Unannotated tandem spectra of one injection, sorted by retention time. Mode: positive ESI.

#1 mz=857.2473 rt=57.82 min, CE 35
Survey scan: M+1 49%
839.111|100%,
271.125|92%,
519.134|47%,
591.145|18%,
821.234|14%,
573.239|8%,
813.183|8%,
803.216|6%,
313.265|5%,
321.138|5%

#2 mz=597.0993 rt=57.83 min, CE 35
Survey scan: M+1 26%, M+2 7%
432.991|100%,
553.152|81%,
579.094|44%,
389.156|21%,
510.997|12%,
464.995|6%,
223.231|5%,
535.129|5%,
415.017|5%,
507.376|4%

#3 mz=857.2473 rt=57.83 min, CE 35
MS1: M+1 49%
840.019|100%,
271.058|65%,
272.088|29%,
520.200|27%,
519.141|23%,
822.208|16%,
592.219|12%,
804.059|10%,
591.451|7%,
814.392|5%

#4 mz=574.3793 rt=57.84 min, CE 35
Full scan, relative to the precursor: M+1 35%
556.581|100%,
557.395|94%,
173.182|41%,
271.109|21%,
549.779|14%,
221.137|13%,
309.279|13%,
322.993|13%,
544.260|12%,
235.102|12%

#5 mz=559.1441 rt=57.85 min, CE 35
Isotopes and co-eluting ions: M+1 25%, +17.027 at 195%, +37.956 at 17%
541.237|100%,
395.243|53%,
540.052|49%,
477.992|31%,
535.083|20%,
391.469|19%,
523.195|18%,
485.246|17%,
367.117|16%,
501.404|16%

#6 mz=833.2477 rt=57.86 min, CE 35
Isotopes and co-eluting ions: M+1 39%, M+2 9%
519.033|100%,
271.070|72%,
585.208|10%,
433.091|7%,
815.145|3%,
475.184|2%,
567.399|2%

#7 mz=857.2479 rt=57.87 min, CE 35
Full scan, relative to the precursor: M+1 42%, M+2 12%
840.275|100%,
271.060|65%,
520.125|38%,
272.045|36%,
839.668|27%,
519.092|23%,
822.212|18%,
592.303|11%,
804.197|8%,
814.199|8%

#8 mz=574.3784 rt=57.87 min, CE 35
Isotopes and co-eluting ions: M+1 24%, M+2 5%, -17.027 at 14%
557.221|100%,
556.363|41%,
323.036|19%,
264.942|18%,
173.002|17%,
221.178|12%,
412.155|11%,
493.293|10%,
543.233|10%,
367.069|9%

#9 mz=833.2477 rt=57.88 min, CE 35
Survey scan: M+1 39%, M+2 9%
519.038|100%,
271.090|78%,
521.183|15%,
520.110|12%,
433.119|10%,
587.346|9%,
475.166|7%,
271.975|6%,
817.351|5%,
273.149|4%

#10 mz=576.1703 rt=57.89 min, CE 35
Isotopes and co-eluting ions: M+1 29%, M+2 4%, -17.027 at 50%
395.180|100%,
558.622|12%,
557.866|9%,
557.117|5%,
255.162|5%,
377.106|3%,
359.115|2%,
165.087|2%,
541.238|2%

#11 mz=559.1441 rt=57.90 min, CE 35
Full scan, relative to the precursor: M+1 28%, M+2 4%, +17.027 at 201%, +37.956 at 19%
541.335|100%,
540.145|43%,
505.309|23%,
514.775|20%,
397.247|18%,
393.739|14%,
357.415|14%,
383.202|13%,
477.745|13%,
395.296|13%

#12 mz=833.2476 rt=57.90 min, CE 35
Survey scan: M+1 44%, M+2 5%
519.113|100%,
271.085|76%,
585.307|12%,
433.007|7%,
313.075|3%,
349.185|2%,
814.862|2%

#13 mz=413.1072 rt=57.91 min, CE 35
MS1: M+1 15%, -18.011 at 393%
394.768|100%,
395.421|38%,
257.166|9%,
353.147|9%,
374.224|8%,
301.082|8%,
366.118|7%,
367.431|7%,
372.152|6%,
221.005|5%

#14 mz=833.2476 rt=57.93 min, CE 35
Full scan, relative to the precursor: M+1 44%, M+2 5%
519.088|100%,
271.079|94%,
433.099|9%,
587.302|8%,
520.066|6%,
521.136|6%,
272.123|4%,
817.190|3%,
475.163|3%,
313.143|3%

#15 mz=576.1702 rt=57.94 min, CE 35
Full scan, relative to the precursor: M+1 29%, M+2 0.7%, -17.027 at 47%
394.929|100%,
558.268|10%,
557.324|4%,
358.725|2%,
255.095|2%

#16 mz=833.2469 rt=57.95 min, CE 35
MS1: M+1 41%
519.077|100%,
271.075|76%,
585.286|18%,
433.141|5%,
815.161|4%,
520.047|4%,
349.236|3%,
567.146|2%,
313.235|2%

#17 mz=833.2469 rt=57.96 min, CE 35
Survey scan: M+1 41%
519.077|100%,
271.022|91%,
433.081|9%,
587.185|6%,
520.157|4%,
272.102|4%,
521.145|3%,
817.071|3%,
313.020|3%,
475.160|3%

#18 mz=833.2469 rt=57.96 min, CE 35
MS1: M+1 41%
520.141|100%,
271.074|80%,
519.093|70%,
272.062|51%,
586.281|24%,
585.193|10%,
433.103|7%,
434.142|4%,
568.320|4%,
816.035|4%

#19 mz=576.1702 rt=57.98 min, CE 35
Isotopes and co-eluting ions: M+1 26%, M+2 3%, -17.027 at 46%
395.164|100%,
558.176|13%,
254.917|5%,
359.117|5%,
541.122|3%,
557.120|3%

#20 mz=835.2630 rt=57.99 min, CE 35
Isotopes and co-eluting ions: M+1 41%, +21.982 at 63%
520.179|100%,
271.068|93%,
519.060|70%,
272.089|53%,
434.058|9%,
588.271|9%,
433.188|6%,
314.240|3%,
475.170|3%,
587.288|3%

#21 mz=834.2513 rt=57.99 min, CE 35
271.091|100%,
520.023|100%,
519.022|67%,
272.027|58%,
586.242|22%,
585.168|9%,
816.117|5%,
349.314|4%,
434.070|4%,
313.203|4%

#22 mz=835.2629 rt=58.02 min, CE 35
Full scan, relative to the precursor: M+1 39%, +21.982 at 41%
520.154|100%,
271.052|88%,
519.067|62%,
272.068|51%,
588.395|10%,
434.177|7%,
433.125|6%,
818.027|5%,
587.339|4%,
750.108|3%

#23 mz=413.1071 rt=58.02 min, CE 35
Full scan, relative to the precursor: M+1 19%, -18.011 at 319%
395.245|100%,
394.362|58%,
371.451|16%,
366.831|15%,
262.261|9%,
354.189|8%,
261.012|8%,
196.806|7%,
385.100|7%,
382.321|6%

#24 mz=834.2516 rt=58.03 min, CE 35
520.036|100%,
271.079|74%,
519.068|52%,
272.040|42%,
586.334|15%,
585.360|7%,
816.137|6%,
434.046|4%,
314.252|3%,
356.364|3%

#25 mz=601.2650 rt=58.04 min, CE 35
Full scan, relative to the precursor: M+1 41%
583.218|100%,
565.292|24%,
539.360|20%,
448.207|19%,
566.362|10%,
540.322|9%,
555.349|6%,
557.235|5%,
511.236|4%,
538.750|4%

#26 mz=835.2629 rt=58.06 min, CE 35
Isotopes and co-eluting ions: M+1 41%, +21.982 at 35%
270.984|100%,
520.161|92%,
519.206|88%,
272.109|58%,
433.099|9%,
588.114|8%,
434.292|7%,
818.229|6%,
750.245|4%,
587.274|3%

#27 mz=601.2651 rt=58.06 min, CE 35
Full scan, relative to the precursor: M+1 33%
583.203|100%,
539.366|23%,
565.194|21%,
448.285|16%,
566.322|12%,
540.334|7%,
555.267|6%,
557.080|5%,
511.353|4%,
404.263|3%

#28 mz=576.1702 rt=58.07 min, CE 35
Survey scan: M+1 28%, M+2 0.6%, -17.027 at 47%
396.165|100%,
395.065|67%,
559.220|29%,
559.956|12%,
558.147|10%,
564.533|6%,
165.170|6%,
512.916|6%,
453.082|6%,
532.307|5%

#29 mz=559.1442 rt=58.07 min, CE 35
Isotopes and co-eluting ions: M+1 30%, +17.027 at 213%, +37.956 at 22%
542.285|100%,
353.186|49%,
478.716|44%,
523.037|25%,
531.706|25%,
541.300|23%,
368.088|22%,
514.181|21%,
503.077|20%,
179.119|18%

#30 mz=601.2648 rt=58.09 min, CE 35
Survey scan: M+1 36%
583.233|100%,
539.218|24%,
565.288|22%,
448.218|16%,
566.335|12%,
540.304|8%,
555.260|6%,
557.276|5%,
511.242|4%,
404.274|3%

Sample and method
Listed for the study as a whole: Petroselinum crispum, blank sample
Mass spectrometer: LTQ-FT (Thermo Fisher Scientific)
Sample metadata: cultivar: Paramount; organism: Petroselinum crispum; treatment: greenhouse grown, 34S labeled; tissue: shoot
Data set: LC-MS analysis of parsley
Accession: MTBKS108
